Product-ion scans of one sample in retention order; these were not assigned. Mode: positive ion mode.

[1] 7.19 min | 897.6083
• mz[897.604]=100
• mz[235.060]=17
• mz[264.873]=16
• mz[409.143]=16
• mz[527.216]=16
• mz[593.234]=16
• mz[765.524]=16
• mz[735.945]=15
• mz[364.799]=14
• mz[877.606]=14
• mz[895.680]=14
• mz[353.212]=13
• mz[133.074]=13
• mz[737.930]=12
• mz[895.626]=12
• mz[677.676]=11
• mz[695.317]=11
• mz[825.536]=10
• mz[529.454]=10
• mz[558.966]=10
• mz[653.967]=10
• mz[787.929]=10

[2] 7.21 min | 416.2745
• mz[416.277]=100
• mz[414.329]=39
• mz[253.147]=31
• mz[382.821]=28
• mz[391.386]=26
• mz[338.396]=24
• mz[135.006]=23
• mz[133.080]=22
• mz[414.294]=21
• mz[414.276]=21
• mz[167.048]=20
• mz[412.764]=20
• mz[387.229]=19
• mz[283.177]=18
• mz[295.264]=16
• mz[329.238]=16
• mz[207.055]=15
• mz[319.312]=15
• mz[332.233]=15
• mz[398.276]=15
• mz[339.301]=14
• mz[238.911]=13

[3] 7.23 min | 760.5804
• mz[760.577]=100
• mz[744.526]=18
• mz[245.082]=16
• mz[269.924]=15
• mz[699.550]=13
• mz[503.303]=13
• mz[379.225]=12
• mz[115.073]=11
• mz[177.160]=11
• mz[177.113]=11
• mz[201.115]=11
• mz[127.138]=10
• mz[723.475]=10
• mz[371.225]=9
• mz[645.039]=9
• mz[133.090]=9
• mz[743.484]=9
• mz[743.549]=9
• mz[399.226]=9
• mz[198.236]=8
• mz[175.096]=8
• mz[184.073]=8

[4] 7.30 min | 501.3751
• mz[501.373]=100
• mz[460.304]=5
• mz[350.842]=4
• mz[499.392]=4
• mz[198.225]=3
• mz[388.848]=3
• mz[481.395]=3
• mz[431.978]=3
• mz[437.859]=2
• mz[453.358]=2
• mz[457.284]=2
• mz[494.132]=1
• mz[497.840]=1
• mz[357.754]=1

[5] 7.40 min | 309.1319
• mz[309.131]=100
• mz[111.121]=15
• mz[161.132]=13
• mz[307.156]=11
• mz[151.140]=11
• mz[263.258]=11
• mz[237.190]=10
• mz[245.228]=9
• mz[250.839]=9
• mz[163.138]=9
• mz[197.161]=8
• mz[168.865]=8
• mz[262.871]=7

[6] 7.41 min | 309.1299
• mz[309.130]=100
• mz[218.873]=14
• mz[95.088]=14
• mz[105.058]=14
• mz[155.025]=13
• mz[161.132]=12
• mz[307.187]=12
• mz[307.149]=11
• mz[239.894]=11
• mz[180.920]=10
• mz[145.953]=10
• mz[245.225]=10
• mz[99.075]=9
• mz[211.072]=9
• mz[263.242]=9
• mz[228.024]=8
• mz[268.297]=8
• mz[246.230]=8

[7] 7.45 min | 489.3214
• mz[489.321]=100
• mz[487.352]=27
• mz[283.170]=22
• mz[201.146]=21
• mz[453.914]=21
• mz[457.323]=19
• mz[487.396]=19
• mz[85.102]=18
• mz[325.271]=18
• mz[375.314]=18
• mz[400.261]=18
• mz[215.092]=17
• mz[151.096]=16
• mz[262.128]=16
• mz[487.255]=16
• mz[107.068]=15
• mz[234.950]=15
• mz[427.351]=15
• mz[413.679]=13
• mz[478.311]=13
• mz[90.061]=12
• mz[284.811]=12

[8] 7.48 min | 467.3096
• mz[467.308]=100
• mz[89.079]=28
• mz[305.177]=27
• mz[456.333]=26
• mz[456.835]=26
• mz[133.088]=25
• mz[319.092]=24
• mz[313.214]=23
• mz[403.868]=23
• mz[127.143]=21
• mz[167.038]=21
• mz[159.134]=20
• mz[361.328]=19
• mz[464.296]=19
• mz[232.127]=19
• mz[352.805]=19
• mz[424.787]=19
• mz[438.127]=19
• mz[456.299]=19
• mz[89.060]=17
• mz[239.148]=17
• mz[299.292]=16

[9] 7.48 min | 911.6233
• mz[911.631]=100
• mz[125.059]=15
• mz[907.546]=12
• mz[109.066]=10
• mz[709.368]=10
• mz[679.431]=9
• mz[862.915]=9
• mz[827.358]=9
• mz[339.027]=9
• mz[619.519]=9
• mz[744.117]=9
• mz[810.546]=9
• mz[909.809]=9
• mz[826.642]=8
• mz[568.309]=8
• mz[909.623]=8
• mz[908.746]=7
• mz[680.838]=7
• mz[772.135]=7
• mz[138.952]=6
• mz[651.435]=6
• mz[809.560]=6

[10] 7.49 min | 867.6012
• mz[867.600]=100
• mz[585.264]=7
• mz[828.424]=6
• mz[753.768]=6
• mz[783.504]=6
• mz[784.993]=5
• mz[561.017]=5
• mz[479.241]=5
• mz[863.660]=5
• mz[864.639]=4
• mz[865.245]=4
• mz[821.549]=4
• mz[862.663]=4
• mz[764.193]=4
• mz[748.515]=3
• mz[780.580]=3
• mz[864.712]=3
• mz[603.308]=3
• mz[817.552]=3
• mz[863.506]=3
• mz[864.091]=3
• mz[849.657]=3

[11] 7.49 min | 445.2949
• mz[445.297]=100
• mz[211.237]=32
• mz[437.238]=29
• mz[232.130]=27
• mz[329.683]=27
• mz[422.750]=26
• mz[151.096]=25
• mz[337.383]=23
• mz[442.791]=21
• mz[443.224]=21
• mz[286.802]=21
• mz[289.174]=21
• mz[434.318]=21
• mz[441.305]=21
• mz[133.090]=19
• mz[264.952]=19
• mz[425.728]=19
• mz[356.168]=16
• mz[378.219]=16
• mz[427.110]=16
• mz[289.144]=15
• mz[362.817]=15

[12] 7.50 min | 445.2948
• mz[445.296]=100
• mz[263.868]=20
• mz[421.916]=16
• mz[394.218]=15
• mz[205.049]=15
• mz[414.739]=15
• mz[113.134]=14
• mz[443.325]=14
• mz[133.088]=13
• mz[211.154]=13
• mz[330.777]=13
• mz[380.811]=13
• mz[361.333]=12
• mz[443.451]=11
• mz[188.105]=11
• mz[261.135]=11
• mz[397.753]=11
• mz[443.376]=10
• mz[443.179]=10
• mz[97.099]=9
• mz[437.245]=9
• mz[189.092]=8

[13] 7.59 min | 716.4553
• mz[716.458]=100
• mz[635.822]=42
• mz[112.123]=34
• mz[641.923]=29
• mz[705.447]=29
• mz[557.836]=28
• mz[650.402]=28
• mz[320.177]=26
• mz[178.113]=25
• mz[629.413]=24
• mz[133.083]=22
• mz[266.159]=22
• mz[480.252]=20
• mz[648.470]=20
• mz[651.434]=20
• mz[310.197]=19
• mz[327.200]=19
• mz[427.319]=18
• mz[520.220]=18
• mz[636.370]=18
• mz[647.475]=18
• mz[683.839]=18

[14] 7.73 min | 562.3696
• mz[562.368]=100
• mz[559.411]=74
• mz[560.435]=69
• mz[276.149]=35
• mz[559.487]=30
• mz[559.313]=25
• mz[559.361]=25
• mz[89.062]=22
• mz[559.869]=22
• mz[348.169]=21
• mz[186.888]=20
• mz[551.873]=20
• mz[357.340]=19
• mz[560.382]=19
• mz[309.130]=18
• mz[322.858]=17
• mz[402.215]=16
• mz[346.786]=15
• mz[217.103]=14
• mz[269.283]=14
• mz[479.230]=14
• mz[551.372]=14

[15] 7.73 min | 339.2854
• mz[339.283]=100
• mz[337.098]=26
• mz[320.155]=17
• mz[321.350]=17
• mz[189.006]=16
• mz[298.932]=15
• mz[336.825]=12
• mz[158.185]=5

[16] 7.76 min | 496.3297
• mz[496.327]=100
• mz[494.562]=18
• mz[111.115]=13
• mz[333.212]=13
• mz[322.129]=12
• mz[282.881]=12
• mz[89.060]=12
• mz[313.318]=12
• mz[493.842]=12
• mz[97.104]=11
• mz[125.125]=11
• mz[494.354]=11
• mz[177.125]=10
• mz[464.849]=10
• mz[83.082]=9
• mz[133.076]=9
• mz[485.331]=9
• mz[117.092]=9
• mz[400.273]=9
• mz[184.897]=9
• mz[378.221]=8
• mz[457.310]=8

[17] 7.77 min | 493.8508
• mz[133.087]=100
• mz[221.151]=70
• mz[265.155]=62
• mz[463.249]=61
• mz[481.262]=57
• mz[373.242]=55
• mz[485.818]=55
• mz[493.858]=55
• mz[485.336]=54
• mz[251.034]=48
• mz[284.176]=46
• mz[314.306]=46
• mz[373.207]=41
• mz[377.208]=41
• mz[402.359]=39
• mz[419.239]=38
• mz[313.304]=34
• mz[428.257]=34
• mz[477.027]=34
• mz[489.336]=34
• mz[365.998]=32
• mz[421.243]=30

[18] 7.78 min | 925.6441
• mz[925.639]=100
• mz[922.012]=69
• mz[923.011]=18
• mz[321.939]=15
• mz[789.988]=15
• mz[677.974]=14
• mz[657.944]=13
• mz[321.968]=13
• mz[545.733]=13
• mz[236.975]=12
• mz[423.969]=12
• mz[229.922]=12
• mz[370.970]=11
• mz[270.913]=10
• mz[565.960]=10
• mz[259.931]=9
• mz[299.910]=9
• mz[658.986]=9
• mz[921.719]=9
• mz[922.690]=9
• mz[362.922]=9
• mz[649.405]=8

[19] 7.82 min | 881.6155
• mz[881.616]=100
• mz[878.656]=17
• mz[567.255]=14
• mz[637.335]=12
• mz[698.630]=12
• mz[877.702]=11
• mz[178.116]=11
• mz[808.557]=11
• mz[758.587]=10
• mz[251.092]=9
• mz[865.262]=9
• mz[878.504]=9
• mz[206.042]=8
• mz[849.146]=8
• mz[864.670]=8
• mz[879.939]=7
• mz[573.324]=7
• mz[575.295]=6
• mz[790.448]=6
• mz[470.747]=5
• mz[778.989]=5
• mz[861.032]=5

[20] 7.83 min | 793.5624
• mz[793.561]=100
• mz[171.066]=10
• mz[291.971]=9
• mz[343.227]=8
• mz[791.511]=8
• mz[571.326]=7
• mz[289.190]=7
• mz[789.625]=7
• mz[791.931]=7
• mz[471.261]=7
• mz[722.062]=7
• mz[233.171]=6
• mz[583.043]=6
• mz[661.444]=5
• mz[790.614]=5
• mz[465.099]=5
• mz[681.954]=5
• mz[284.825]=4
• mz[291.053]=4
• mz[486.970]=4
• mz[540.726]=4
• mz[791.393]=4

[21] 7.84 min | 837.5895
• mz[837.593]=100
• mz[804.884]=14
• mz[618.051]=12
• mz[573.280]=10
• mz[692.500]=10
• mz[836.028]=10
• mz[717.515]=9
• mz[419.223]=8
• mz[663.751]=8
• mz[730.666]=8
• mz[744.587]=8
• mz[833.686]=8
• mz[835.573]=8
• mz[774.631]=8
• mz[789.422]=8
• mz[657.583]=7
• mz[722.372]=7
• mz[724.611]=7
• mz[508.953]=7
• mz[421.035]=7
• mz[834.647]=6
• mz[801.814]=6

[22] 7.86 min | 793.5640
• mz[793.565]=100
• mz[756.486]=19
• mz[239.086]=15
• mz[390.012]=14
• mz[673.493]=12
• mz[791.521]=11
• mz[172.996]=11
• mz[582.697]=10
• mz[353.152]=9
• mz[595.933]=9
• mz[251.189]=8
• mz[631.300]=8
• mz[345.059]=7
• mz[541.981]=7
• mz[674.501]=7
• mz[789.696]=7
• mz[781.981]=6
• mz[656.592]=6
• mz[737.523]=5
• mz[790.647]=5
• mz[529.252]=5
• mz[617.417]=4

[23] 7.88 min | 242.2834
• mz[242.287]=100
• mz[95.084]=14

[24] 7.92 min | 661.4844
• mz[661.488]=100
• mz[465.383]=25
• mz[627.574]=24
• mz[424.754]=23
• mz[252.837]=22
• mz[98.061]=21
• mz[286.178]=21
• mz[590.667]=21
• mz[657.435]=21
• mz[658.610]=18
• mz[581.458]=18
• mz[541.399]=17
• mz[561.361]=16
• mz[176.141]=15
• mz[554.188]=15
• mz[195.061]=14
• mz[242.290]=14
• mz[658.529]=14
• mz[344.960]=13
• mz[619.305]=13
• mz[221.136]=12
• mz[618.047]=9

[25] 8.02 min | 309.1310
• mz[309.130]=100
• mz[291.232]=10
• mz[218.882]=9

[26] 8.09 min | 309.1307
• mz[309.133]=100
• mz[162.909]=9

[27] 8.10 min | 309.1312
• mz[309.130]=100
• mz[195.167]=14
• mz[218.853]=13
• mz[184.868]=10
• mz[243.855]=9
• mz[291.869]=9
• mz[290.914]=6

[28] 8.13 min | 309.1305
• mz[309.131]=100
• mz[280.863]=17
• mz[259.867]=8

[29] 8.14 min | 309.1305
• mz[309.131]=100
• mz[193.136]=10
• mz[294.156]=9
• mz[267.900]=8
• mz[242.923]=8

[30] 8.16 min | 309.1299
• mz[309.128]=100
• mz[300.923]=10
• mz[166.084]=7
• mz[218.871]=7
• mz[306.793]=4
• mz[203.867]=4
• mz[291.236]=4
• mz[203.907]=3

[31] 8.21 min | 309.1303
• mz[309.129]=100
• mz[293.831]=9
• mz[258.856]=9
• mz[254.889]=9

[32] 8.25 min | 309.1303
• mz[309.133]=100
• mz[184.890]=14

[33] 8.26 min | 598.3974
• mz[598.397]=100
• mz[287.142]=7
• mz[199.127]=7
• mz[89.062]=7
• mz[592.881]=7
• mz[565.535]=7
• mz[587.911]=7
• mz[513.421]=6
• mz[595.327]=6
• mz[595.895]=6
• mz[381.794]=6
• mz[407.297]=5
• mz[587.405]=5
• mz[596.429]=5
• mz[529.459]=5
• mz[595.915]=5
• mz[294.317]=4
• mz[346.801]=4
• mz[570.305]=4
• mz[333.185]=4
• mz[295.182]=4
• mz[309.191]=4

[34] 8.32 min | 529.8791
• mz[525.291]=100
• mz[296.055]=95
• mz[125.130]=90
• mz[377.208]=90
• mz[211.113]=87
• mz[358.275]=74
• mz[191.903]=72
• mz[217.110]=72
• mz[482.660]=69
• mz[255.138]=67
• mz[345.222]=64
• mz[473.156]=64
• mz[519.357]=64
• mz[89.060]=62
• mz[239.151]=59
• mz[499.376]=59
• mz[341.337]=56
• mz[521.347]=56
• mz[449.390]=54
• mz[485.337]=54
• mz[485.811]=51
• mz[233.171]=49

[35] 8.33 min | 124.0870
• mz[124.085]=100
• mz[123.100]=27
• mz[124.109]=21
• mz[124.014]=16
• mz[124.038]=16

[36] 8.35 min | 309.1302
• mz[309.131]=100
• mz[262.832]=16
• mz[263.872]=15
• mz[90.980]=13
• mz[282.139]=10
• mz[256.778]=9
• mz[219.882]=7

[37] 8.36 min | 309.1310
• mz[309.130]=100
• mz[266.119]=6
• mz[223.098]=6
• mz[239.915]=4

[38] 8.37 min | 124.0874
• mz[124.088]=100
• mz[123.078]=13
• mz[123.781]=13
• mz[124.032]=10

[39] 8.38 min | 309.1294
• mz[309.131]=100
• mz[307.191]=9
• mz[201.861]=6

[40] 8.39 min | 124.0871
• mz[124.089]=100
• mz[124.039]=23
• mz[123.972]=11

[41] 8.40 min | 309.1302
• mz[309.131]=100
• mz[232.830]=11
• mz[162.914]=9
• mz[269.283]=9
• mz[269.865]=8
• mz[268.082]=6
• mz[277.213]=5
• mz[306.131]=4
• mz[217.145]=2

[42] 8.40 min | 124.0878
• mz[124.086]=100
• mz[124.042]=18
• mz[124.025]=18
• mz[123.093]=17
• mz[123.049]=13

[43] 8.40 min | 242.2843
• mz[242.283]=100
• mz[195.139]=15

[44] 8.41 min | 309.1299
• mz[309.130]=100
• mz[109.063]=11
• mz[200.861]=9
• mz[192.030]=8
• mz[218.865]=8
• mz[167.996]=5
• mz[245.266]=2

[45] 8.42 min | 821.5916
• mz[821.597]=100
• mz[819.944]=14
• mz[818.804]=11
• mz[190.900]=10
• mz[448.837]=10
• mz[678.610]=10
• mz[766.510]=10
• mz[429.272]=10
• mz[115.110]=9
• mz[101.097]=8
• mz[457.664]=8
• mz[480.850]=7
• mz[426.730]=7
• mz[175.130]=6
• mz[565.785]=6
• mz[697.251]=6
• mz[784.439]=6
• mz[311.141]=6
• mz[470.738]=6
• mz[393.312]=6
• mz[385.210]=5
• mz[423.716]=5

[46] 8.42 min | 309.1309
• mz[309.133]=100
• mz[237.881]=19
• mz[203.884]=14
• mz[210.098]=10
• mz[239.891]=9
• mz[305.215]=5

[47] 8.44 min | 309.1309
• mz[309.128]=100
• mz[220.107]=11
• mz[273.884]=11
• mz[162.909]=10
• mz[109.101]=10
• mz[249.878]=9
• mz[269.280]=9
• mz[263.232]=9
• mz[291.260]=9
• mz[262.829]=9
• mz[285.023]=8
• mz[307.180]=7
• mz[183.082]=6

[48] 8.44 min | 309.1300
• mz[309.130]=100
• mz[141.131]=13
• mz[93.073]=12
• mz[133.103]=8
• mz[259.866]=7
• mz[263.238]=7
• mz[212.814]=4
• mz[221.230]=4
• mz[251.173]=4

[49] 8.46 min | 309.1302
• mz[309.130]=100
• mz[228.015]=17
• mz[307.219]=16
• mz[149.131]=13
• mz[245.237]=12
• mz[228.123]=11
• mz[258.859]=8
• mz[82.946]=7
• mz[281.186]=3

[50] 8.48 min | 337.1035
• mz[337.106]=100
• mz[114.093]=28
• mz[321.323]=21
• mz[317.887]=20
• mz[335.213]=18
• mz[278.249]=18
• mz[335.261]=14

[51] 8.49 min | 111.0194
• mz[98.962]=100
• mz[98.008]=71
• mz[74.935]=53

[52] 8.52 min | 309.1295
• mz[309.130]=100
• mz[268.298]=11
• mz[214.877]=11
• mz[158.966]=10
• mz[252.824]=10

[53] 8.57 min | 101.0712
• mz[101.071]=100
• mz[100.537]=41
• mz[101.039]=18

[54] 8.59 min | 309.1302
• mz[309.130]=100
• mz[109.100]=10
• mz[235.887]=10
• mz[82.946]=10
• mz[254.866]=10
• mz[179.099]=7
• mz[259.866]=5
• mz[302.724]=2

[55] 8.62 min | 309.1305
• mz[309.130]=100
• mz[191.143]=13
• mz[181.081]=11
• mz[258.860]=10
• mz[207.121]=9
• mz[274.815]=9
• mz[284.902]=8
• mz[266.897]=8
• mz[206.022]=7
• mz[240.904]=6

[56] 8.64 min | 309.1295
• mz[309.132]=100
• mz[252.853]=12
• mz[291.210]=11
• mz[193.194]=9
• mz[223.110]=9
• mz[244.858]=9
• mz[238.893]=8
• mz[165.090]=7
• mz[228.082]=5
• mz[75.909]=2

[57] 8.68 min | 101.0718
• mz[101.070]=100
• mz[85.029]=29

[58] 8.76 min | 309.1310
• mz[309.133]=100
• mz[82.942]=11
• mz[151.114]=8
• mz[189.098]=6
• mz[307.210]=6
• mz[140.905]=6
• mz[272.128]=5

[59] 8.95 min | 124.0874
• mz[124.086]=100
• mz[123.091]=18
• mz[123.963]=6
• mz[124.038]=5

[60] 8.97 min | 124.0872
• mz[124.088]=100
• mz[123.092]=12
• mz[123.966]=6
• mz[124.043]=4

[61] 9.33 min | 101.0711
• mz[101.072]=100

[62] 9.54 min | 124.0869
• mz[124.087]=100
• mz[107.057]=8

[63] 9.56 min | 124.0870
• mz[124.085]=100
• mz[97.077]=7

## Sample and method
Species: Homo sapiens
MS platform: maXis
Preparation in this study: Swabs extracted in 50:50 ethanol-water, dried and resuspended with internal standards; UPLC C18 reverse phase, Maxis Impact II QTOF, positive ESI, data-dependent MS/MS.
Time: Week 6
Method: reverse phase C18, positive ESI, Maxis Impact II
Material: skin swab, lower back
Clinical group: healthy
Study: Lululemon clothes study
